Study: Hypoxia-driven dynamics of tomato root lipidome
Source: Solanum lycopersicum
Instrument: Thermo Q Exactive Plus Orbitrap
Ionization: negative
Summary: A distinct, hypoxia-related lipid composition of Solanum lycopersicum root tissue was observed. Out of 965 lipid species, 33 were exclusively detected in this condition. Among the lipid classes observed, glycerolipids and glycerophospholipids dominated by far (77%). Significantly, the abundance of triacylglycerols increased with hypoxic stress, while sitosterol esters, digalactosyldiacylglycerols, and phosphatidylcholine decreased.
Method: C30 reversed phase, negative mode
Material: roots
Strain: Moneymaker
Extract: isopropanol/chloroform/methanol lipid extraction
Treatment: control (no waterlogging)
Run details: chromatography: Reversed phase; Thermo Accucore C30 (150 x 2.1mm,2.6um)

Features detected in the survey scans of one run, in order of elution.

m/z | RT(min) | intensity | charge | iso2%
113.0230 | 16.17 | 2.6e5 | - | -
754.5396 | 16.17 | 1.7e5 | 1 | 14
951.6267 | 16.22 | 9.3e4 | 1 | -
112.9973 | 16.24 | 5.9e4 | - | -
814.5595 | 16.28 | 2.5e5 | 1 | 19
239.0596 | 16.28 | 2.5e5 | - | -
165.0399 | 16.28 | 2.0e5 | - | -
313.0788 | 16.28 | 1.0e5 | - | -
223.0280 | 16.28 | 7.8e4 | - | -
870.6235 | 16.30 | 2.0e5 | - | -
856.6076 | 16.32 | 3.5e5 | 1 | 14
581.5268 | 16.34 | 7.6e4 | 1 | -
989.6422 | 16.36 | 3.7e5 | 1 | 22
813.5744 | 16.36 | 3.4e5 | 1 | -
146.9225 | 16.36 | 2.9e5 | 1 | -
871.6269 | 16.36 | 1.1e5 | - | -
112.9450 | 16.38 | 1.8e5 | - | -
193.9307 | 16.38 | 6.3e4 | - | -
112.9802 | 16.40 | 1.6e5 | - | -
863.5663 | 16.40 | 9.4e4 | 1 | -
742.5399 | 16.45 | 4.4e5 | 1 | 13
113.0230 | 16.45 | 2.4e5 | - | -
115.9594 | 16.45 | 5.8e4 | - | -
977.6421 | 16.48 | 1.3e5 | 1 | 23
342.8552 | 16.53 | 3.6e5 | - | -
147.9201 | 16.53 | 2.1e5 | - | -
248.9604 | 16.53 | 1.3e5 | - | -
343.8522 | 16.53 | 1.1e5 | 1 | -
115.9151 | 16.53 | 7.6e4 | - | -
334.8238 | 16.53 | 5.6e4 | - | -
314.8609 | 16.53 | 5.3e4 | - | -
839.5898 | 16.53 | 5.0e4 | - | -
341.8575 | 16.56 | 2.7e5 | - | -
340.8598 | 16.56 | 1.1e5 | - | -
115.9596 | 16.56 | 9.3e4 | - | -
158.9811 | 16.56 | 9.1e4 | - | -
159.0389 | 16.56 | 9.1e4 | - | -
112.9975 | 16.56 | 7.6e4 | - | -
331.8288 | 16.56 | 7.1e4 | - | -
116.9679 | 16.56 | 6.0e4 | - | -
130.9278 | 16.59 | 2.2e5 | - | -
198.8638 | 16.59 | 7.9e4 | - | -
135.8936 | 16.59 | 7.8e4 | - | -
212.8491 | 16.59 | 6.0e4 | - | -
119.9330 | 16.59 | 5.3e4 | - | -
251.8853 | 16.59 | 5.2e4 | - | -
259.9007 | 16.61 | 3.1e5 | - | -
103.0386 | 16.61 | 2.0e5 | - | -
112.9802 | 16.61 | 1.7e5 | - | -
256.9063 | 16.61 | 1.6e5 | - | -
201.8585 | 16.61 | 1.5e5 | - | -
216.8534 | 16.61 | 1.1e5 | - | -
158.9678 | 16.61 | 1.0e5 | - | -
115.8784 | 16.61 | 8.6e4 | - | -
260.8991 | 16.61 | 8.0e4 | - | -
779.6046 | 16.61 | 7.4e4 | 1 | -
158.9099 | 16.64 | 8.6e4 | - | -
274.8960 | 16.64 | 8.0e4 | - | -
116.8857 | 16.64 | 5.0e4 | - | -
844.6078 | 16.67 | 2.2e5 | 1 | 17
113.0239 | 16.67 | 1.8e5 | - | -
158.9683 | 16.67 | 9.3e4 | - | -
115.9152 | 16.67 | 9.2e4 | - | -
159.0407 | 16.67 | 8.3e4 | - | -
115.9606 | 16.67 | 8.1e4 | - | -
116.9237 | 16.67 | 6.7e4 | - | -
117.9178 | 16.69 | 4.1e5 | - | -
749.5342 | 16.69 | 2.7e5 | 1 | 12
814.6060 | 16.69 | 1.1e5 | 1 | -
158.9815 | 16.69 | 1.1e5 | - | -
226.9782 | 16.72 | 4.4e5 | - | -
699.4974 | 16.72 | 1.1e5 | 1 | -
101.9227 | 16.72 | 1.0e5 | - | -
112.9803 | 16.75 | 1.8e5 | - | -
158.8922 | 16.77 | 7.0e4 | - | -
112.9976 | 16.80 | 6.8e4 | - | -
146.9224 | 16.83 | 2.9e5 | 1 | -
151.9878 | 16.83 | 5.3e4 | - | -
738.5081 | 16.85 | 2.1e5 | 1 | -
891.4691 | 16.85 | 6.9e4 | 1 | -
768.5552 | 16.91 | 4.7e5 | 1 | 14
643.1787 | 16.91 | 2.7e5 | 1 | 15
930.6596 | 16.91 | 2.5e5 | 1 | 21
597.1888 | 16.93 | 2.5e5 | 1 | -
113.0239 | 16.93 | 1.4e5 | - | -
521.3404 | 16.93 | 1.1e5 | 1 | 34
712.4924 | 16.93 | 8.1e4 | - | -
407.1689 | 16.93 | 7.9e4 | - | -
112.9977 | 16.96 | 8.1e4 | - | -
112.9456 | 16.99 | 1.8e5 | - | -
112.9804 | 16.99 | 1.7e5 | - | -
127.0387 | 16.99 | 9.7e4 | - | -
111.0074 | 16.99 | 6.0e4 | - | -
629.1269 | 16.99 | 5.6e4 | 1 | -
583.1362 | 17.02 | 9.5e4 | - | -
158.8921 | 17.02 | 9.2e4 | - | -
116.9238 | 17.02 | 5.6e4 | - | -
117.9237 | 17.04 | 1.2e5 | - | -
115.9150 | 17.04 | 8.3e4 | - | -
115.9159 | 17.04 | 6.9e4 | - | -
113.0229 | 17.07 | 2.6e5 | - | -
884.6387 | 17.07 | 5.9e4 | 1 | -
844.6075 | 17.10 | 3.1e5 | 1 | -
826.5603 | 17.10 | 1.2e5 | 1 | -
551.1988 | 17.12 | 1.8e5 | - | -
410.8428 | 17.12 | 5.5e4 | - | -
840.5762 | 17.15 | 8.4e4 | 1 | -
116.9313 | 17.15 | 5.4e4 | - | -
856.6073 | 17.20 | 2.0e5 | 1 | 20
158.8921 | 17.20 | 8.2e4 | - | -
203.8831 | 17.20 | 6.9e4 | - | -
832.6077 | 17.23 | 3.6e5 | 1 | 14
112.9799 | 17.23 | 1.8e5 | - | -
801.5737 | 17.23 | 1.5e5 | 1 | -
756.5552 | 17.23 | 6.0e4 | - | -
794.5710 | 17.26 | 1.3e5 | 1 | -
206.8827 | 17.28 | 1.0e5 | - | -
127.0388 | 17.28 | 9.3e4 | - | -
204.8820 | 17.28 | 7.3e4 | - | -
189.9204 | 17.31 | 5.0e5 | - | -
146.9266 | 17.31 | 1.1e5 | - | -
112.9896 | 17.31 | 7.5e4 | - | -
214.9088 | 17.31 | 5.8e4 | - | -
114.9327 | 17.34 | 4.7e5 | - | -
158.9679 | 17.34 | 1.0e5 | - | -
115.9150 | 17.34 | 9.4e4 | - | -
335.8562 | 17.34 | 8.8e4 | - | -
193.9308 | 17.34 | 5.8e4 | - | -
336.8558 | 17.36 | 1.5e5 | - | -
256.9062 | 17.36 | 8.6e4 | - | -
115.9405 | 17.36 | 7.7e4 | - | -
299.9192 | 17.36 | 5.3e4 | - | -
117.9177 | 17.39 | 4.1e5 | - | -
112.9803 | 17.39 | 1.8e5 | - | -
190.9205 | 17.39 | 7.2e4 | - | -
112.9976 | 17.44 | 7.5e4 | - | -
144.9283 | 17.44 | 5.4e4 | - | -
134.9206 | 17.47 | 1.7e5 | - | -
182.9878 | 17.47 | 1.4e5 | - | -
844.6077 | 17.47 | 1.1e5 | - | -
854.6277 | 17.47 | 9.9e4 | 1 | -
158.9813 | 17.47 | 9.4e4 | - | -
115.9227 | 17.47 | 7.5e4 | - | -
763.5494 | 17.47 | 7.0e4 | 1 | -
827.5905 | 17.50 | 1.1e5 | 1 | -
333.8560 | 17.50 | 1.1e5 | - | -
115.9592 | 17.50 | 9.5e4 | - | -
160.9345 | 17.50 | 8.7e4 | - | -
116.9679 | 17.50 | 5.8e4 | - | -
112.9803 | 17.52 | 1.9e5 | - | -
115.9154 | 17.52 | 9.1e4 | - | -
115.8799 | 17.52 | 7.4e4 | - | -
303.8986 | 17.55 | 1.7e5 | - | -
142.9279 | 17.58 | 4.6e5 | - | -
213.9102 | 17.58 | 1.7e5 | 1 | -
334.8548 | 17.58 | 1.1e5 | - | -
257.9085 | 17.58 | 9.2e4 | - | -
145.9301 | 17.60 | 3.6e5 | - | -
199.8504 | 17.60 | 1.9e5 | - | -
210.9159 | 17.60 | 1.1e5 | - | -
115.8787 | 17.60 | 9.3e4 | - | -
116.9237 | 17.60 | 7.4e4 | - | -
322.7978 | 17.60 | 7.1e4 | - | -
116.8860 | 17.60 | 5.9e4 | - | -
144.8655 | 17.60 | 5.7e4 | - | -
260.8993 | 17.60 | 5.1e4 | - | -
119.9230 | 17.63 | 1.0e5 | - | -
798.5655 | 17.63 | 9.8e4 | 1 | -
158.8921 | 17.63 | 9.4e4 | - | -
117.9177 | 17.69 | 3.9e5 | - | -
756.5551 | 17.69 | 3.1e5 | 1 | 18
112.9804 | 17.69 | 1.9e5 | - | -
471.3843 | 17.69 | 1.4e5 | 1 | -
115.9152 | 17.69 | 9.4e4 | - | -
127.0388 | 17.69 | 8.8e4 | - | -
944.6754 | 17.69 | 6.6e4 | 1 | -
313.0788 | 17.71 | 8.3e4 | - | -
239.0595 | 17.74 | 1.5e5 | - | -
178.8825 | 17.77 | 5.1e4 | - | -
112.9977 | 17.79 | 7.3e4 | - | -
290.8657 | 17.79 | 6.2e4 | - | -
744.5552 | 17.82 | 8.1e4 | 1 | -
165.0399 | 17.85 | 8.0e4 | - | -
144.9283 | 17.85 | 5.2e4 | - | -
112.9449 | 17.87 | 1.9e5 | - | -
827.5895 | 17.87 | 1.4e5 | 1 | 18
158.9091 | 17.87 | 8.1e4 | - | -
112.9897 | 17.92 | 8.1e4 | - | -
112.9978 | 17.92 | 6.6e4 | - | -
113.0222 | 17.95 | 1.6e5 | - | -
991.6574 | 18.03 | 1.2e5 | 1 | -
158.9899 | 18.03 | 7.2e4 | - | -
654.5681 | 18.03 | 6.6e4 | 1 | -
756.5549 | 18.06 | 1.8e5 | 1 | -
815.5901 | 18.06 | 6.9e4 | 1 | -
116.9234 | 18.06 | 5.9e4 | - | -
200.8583 | 18.14 | 4.7e5 | - | -
146.9223 | 18.14 | 3.0e5 | - | -
158.9685 | 18.14 | 1.1e5 | - | -
814.6404 | 18.14 | 8.1e4 | - | -
198.8637 | 18.14 | 7.7e4 | - | -
210.8483 | 18.14 | 5.4e4 | - | -
132.8990 | 18.14 | 5.3e4 | - | -
136.8905 | 18.16 | 2.9e5 | - | -
259.9006 | 18.16 | 2.1e5 | 1 | -
974.6243 | 18.16 | 1.7e5 | 1 | 32
248.9604 | 18.16 | 1.4e5 | - | -
201.8584 | 18.16 | 1.2e5 | - | -
113.0242 | 18.16 | 1.1e5 | - | -
343.8523 | 18.16 | 1.0e5 | 1 | -
158.9812 | 18.16 | 1.0e5 | - | -
135.8936 | 18.16 | 9.9e4 | - | -
212.8491 | 18.16 | 7.9e4 | - | -
158.9109 | 18.16 | 7.4e4 | - | -
115.8798 | 18.16 | 7.1e4 | - | -
409.8449 | 18.16 | 5.2e4 | - | -
937.5339 | 18.19 | 3.4e5 | 1 | 38
928.6348 | 18.19 | 1.0e5 | 1 | -
681.5125 | 18.19 | 7.2e4 | 1 | -
543.4419 | 18.22 | 6.5e4 | - | -
150.8885 | 18.22 | 5.0e4 | - | -
112.9977 | 18.24 | 7.9e4 | - | -
112.9801 | 18.27 | 2.0e5 | - | -
127.0388 | 18.27 | 1.1e5 | - | -
840.5763 | 18.30 | 3.6e5 | 1 | -
714.5077 | 18.32 | 3.7e5 | 1 | 9
103.6324 | 18.32 | 6.4e4 | - | -
146.9219 | 18.35 | 2.7e5 | - | -
684.5791 | 18.35 | 5.7e4 | 1 | -
193.9308 | 18.38 | 5.8e4 | - | -
870.6235 | 18.40 | 8.7e4 | 1 | -
116.9312 | 18.40 | 5.1e4 | - | -
183.8971 | 18.43 | 9.4e4 | - | -
112.9909 | 18.43 | 6.1e4 | - | -
111.0074 | 18.43 | 5.7e4 | - | -
101.9323 | 18.46 | 4.8e5 | - | -
130.9277 | 18.46 | 2.9e5 | - | -
113.0229 | 18.46 | 2.8e5 | - | -
115.9595 | 18.46 | 1.0e5 | - | -
101.9400 | 18.46 | 9.8e4 | - | -
160.9901 | 18.46 | 9.8e4 | - | -
160.9345 | 18.46 | 9.1e4 | - | -
958.6910 | 18.46 | 8.1e4 | 1 | -
144.9786 | 18.46 | 6.3e4 | - | -
124.9901 | 18.46 | 6.1e4 | - | -
144.9285 | 18.46 | 6.0e4 | - | -
334.8238 | 18.46 | 5.7e4 | - | -
142.9279 | 18.48 | 4.8e5 | - | -
117.9178 | 18.48 | 4.6e5 | - | -
114.9327 | 18.48 | 4.6e5 | - | -
131.9144 | 18.48 | 2.2e5 | - | -
156.8939 | 18.48 | 1.8e5 | - | -
159.8929 | 18.48 | 1.6e5 | - | -
134.9206 | 18.48 | 1.6e5 | - | -
102.9305 | 18.48 | 1.4e5 | - | -
158.9680 | 18.48 | 1.3e5 | - | -
115.9151 | 18.48 | 1.2e5 | - | -
206.8827 | 18.48 | 1.1e5 | - | -
158.8922 | 18.48 | 1.0e5 | - | -
115.9152 | 18.48 | 8.6e4 | - | -
144.9587 | 18.48 | 8.3e4 | - | -
112.9976 | 18.48 | 8.0e4 | - | -
200.8840 | 18.48 | 7.0e4 | - | -
828.5766 | 18.51 | 2.9e5 | 1 | 15
203.8831 | 18.51 | 7.8e4 | - | -
178.8825 | 18.51 | 5.0e4 | - | -
842.5917 | 18.54 | 3.2e5 | 1 | 14
187.8881 | 18.54 | 1.4e5 | - | -
257.9085 | 18.54 | 9.1e4 | - | -
322.7978 | 18.54 | 8.3e4 | - | -
180.8832 | 18.54 | 7.9e4 | - | -
744.5556 | 18.56 | 2.3e5 | 1 | 12
112.9457 | 18.59 | 1.9e5 | - | -
112.9897 | 18.59 | 9.3e4 | - | -
782.5702 | 18.59 | 6.7e4 | - | -
112.9802 | 18.67 | 1.8e5 | - | -
709.5625 | 18.70 | 7.5e4 | 1 | -
846.6228 | 18.73 | 8.8e4 | 1 | -
158.9097 | 18.73 | 8.0e4 | - | -
274.8959 | 18.73 | 6.8e4 | - | -
676.5557 | 18.73 | 5.2e4 | - | -
844.6521 | 18.75 | 1.8e5 | 1 | 21
490.7861 | 18.75 | 5.9e4 | - | -
146.9223 | 18.78 | 2.9e5 | - | -
609.5578 | 18.81 | 1.4e5 | 1 | -
723.5350 | 18.81 | 7.3e4 | 1 | -
677.5449 | 18.81 | 6.7e4 | 1 | -
117.9177 | 18.83 | 3.5e5 | - | -
158.8921 | 18.83 | 8.7e4 | - | -
874.6630 | 18.89 | 3.3e5 | 1 | 21
145.9256 | 18.89 | 1.3e5 | - | -
303.8986 | 18.89 | 1.3e5 | 1 | -
135.8936 | 18.89 | 7.1e4 | - | -
116.9236 | 18.89 | 6.9e4 | - | -
214.9088 | 18.89 | 6.0e4 | - | -
144.9162 | 18.89 | 5.5e4 | - | -
319.8727 | 18.89 | 5.0e4 | - | -
307.9045 | 18.91 | 5.3e4 | - | -
338.8577 | 18.94 | 6.5e4 | - | -
782.5707 | 18.97 | 3.3e5 | 1 | 12
407.1688 | 18.99 | 8.0e4 | - | -
146.9221 | 19.02 | 2.9e5 | - | -
201.8584 | 19.02 | 9.0e4 | - | -
946.6910 | 19.05 | 2.5e5 | 1 | 24
728.5233 | 19.05 | 7.6e4 | - | -
158.9681 | 19.07 | 1.0e5 | - | -
112.9800 | 19.10 | 1.9e5 | - | -
112.9457 | 19.10 | 1.9e5 | - | -
796.5868 | 19.10 | 1.6e5 | 1 | -
112.9977 | 19.10 | 8.2e4 | - | -
910.6238 | 19.10 | 5.9e4 | 1 | -
552.2025 | 19.10 | 5.8e4 | - | -
111.0074 | 19.10 | 5.2e4 | - | -
956.6143 | 19.13 | 8.5e4 | 1 | -
158.8922 | 19.13 | 8.2e4 | - | -
100.9245 | 19.15 | 3.4e5 | - | -
598.1916 | 19.15 | 8.7e4 | - | -
127.0387 | 19.21 | 1.0e5 | - | -
165.0399 | 19.24 | 2.1e5 | - | -
239.0595 | 19.24 | 2.1e5 | - | -
313.0787 | 19.24 | 1.9e5 | 1 | -
223.0280 | 19.24 | 7.1e4 | - | -
919.5011 | 19.24 | 6.0e4 | - | -
100.9245 | 19.26 | 2.7e5 | - | -
146.9221 | 19.26 | 2.7e5 | - | -
668.5838 | 19.29 | 1.4e5 | 1 | -
112.9804 | 19.31 | 2.0e5 | - | -
113.0240 | 19.31 | 1.5e5 | - | -
115.9603 | 19.31 | 9.2e4 | - | -
158.9110 | 19.31 | 5.5e4 | - | -
112.9977 | 19.37 | 9.5e4 | - | -
117.9177 | 19.39 | 4.0e5 | - | -
868.6077 | 19.39 | 1.4e5 | 1 | -
127.0387 | 19.39 | 9.9e4 | - | -
115.9152 | 19.39 | 9.3e4 | - | -
130.9278 | 19.42 | 2.5e5 | - | -
101.9227 | 19.42 | 1.1e5 | - | -
192.8897 | 19.42 | 8.5e4 | - | -
116.9313 | 19.42 | 5.6e4 | - | -
874.6632 | 19.45 | 2.5e5 | 1 | 18
583.1363 | 19.45 | 9.4e4 | - | -
872.6374 | 19.45 | 8.4e4 | - | -
854.5918 | 19.47 | 2.2e5 | 1 | -
224.8799 | 19.47 | 2.0e5 | - | -
551.1987 | 19.47 | 1.9e5 | 1 | -
188.8871 | 19.47 | 1.4e5 | - | -
822.6019 | 19.47 | 5.9e4 | - | -
329.9018 | 19.47 | 5.2e4 | - | -
128.9273 | 19.50 | 1.4e5 | - | -
118.9315 | 19.50 | 9.9e4 | - | -
146.9379 | 19.50 | 6.7e4 | - | -
202.8824 | 19.50 | 5.0e4 | - | -
116.9238 | 19.53 | 6.1e4 | - | -
116.9317 | 19.53 | 5.2e4 | - | -
884.6388 | 19.55 | 2.9e5 | 1 | 20
652.5875 | 19.55 | 7.0e4 | 1 | -
111.0074 | 19.55 | 5.4e4 | - | -
812.5719 | 19.58 | 3.8e5 | 1 | 19
127.0388 | 19.61 | 7.8e4 | - | -
196.8539 | 19.61 | 5.8e4 | - | -
856.6072 | 19.63 | 1.5e5 | 1 | -
112.9800 | 19.66 | 2.2e5 | - | -
158.9678 | 19.66 | 1.1e5 | - | -
115.9151 | 19.66 | 8.3e4 | - | -
115.9246 | 19.69 | 7.4e4 | - | -
112.9977 | 19.69 | 6.3e4 | - | -
112.9883 | 19.77 | 2.0e5 | - | -
146.9223 | 19.79 | 3.0e5 | - | -
872.6391 | 19.82 | 4.7e5 | 1 | 17
115.8800 | 19.82 | 5.9e4 | - | -
113.0236 | 19.85 | 2.6e5 | - | -
856.6523 | 19.87 | 1.3e5 | 1 | -
112.0027 | 19.87 | 6.4e4 | - | -
112.9724 | 19.87 | 5.1e4 | - | -
117.9178 | 19.90 | 3.4e5 | - | -
826.5974 | 19.90 | 2.1e5 | 1 | -
112.9458 | 19.90 | 2.0e5 | - | -
858.6661 | 19.95 | 5.2e4 | 1 | -
144.9284 | 19.98 | 5.1e4 | - | -
784.5866 | 20.01 | 4.1e5 | 1 | 14
840.6128 | 20.01 | 8.4e4 | 1 | -
112.9802 | 20.03 | 2.2e5 | - | -
112.9448 | 20.03 | 2.1e5 | - | -
103.0386 | 20.03 | 1.8e5 | - | -
998.7220 | 20.03 | 1.6e5 | 1 | -
127.0388 | 20.09 | 9.9e4 | - | -
723.5786 | 20.09 | 9.5e4 | 1 | -
112.9458 | 20.14 | 1.9e5 | - | -
551.1990 | 20.14 | 1.7e5 | - | -
115.8796 | 20.14 | 8.7e4 | - | -
111.0074 | 20.14 | 5.5e4 | - | -
288.8651 | 20.14 | 5.5e4 | - | -
159.9818 | 20.17 | 6.1e4 | - | -
221.8784 | 20.19 | 2.0e5 | - | -
158.8922 | 20.19 | 1.0e5 | - | -
220.8771 | 20.22 | 3.5e5 | - | -
190.8876 | 20.22 | 2.0e5 | - | -
160.8917 | 20.22 | 2.0e5 | - | -
334.8548 | 20.22 | 1.2e5 | - | -
330.8570 | 20.22 | 1.2e5 | - | -
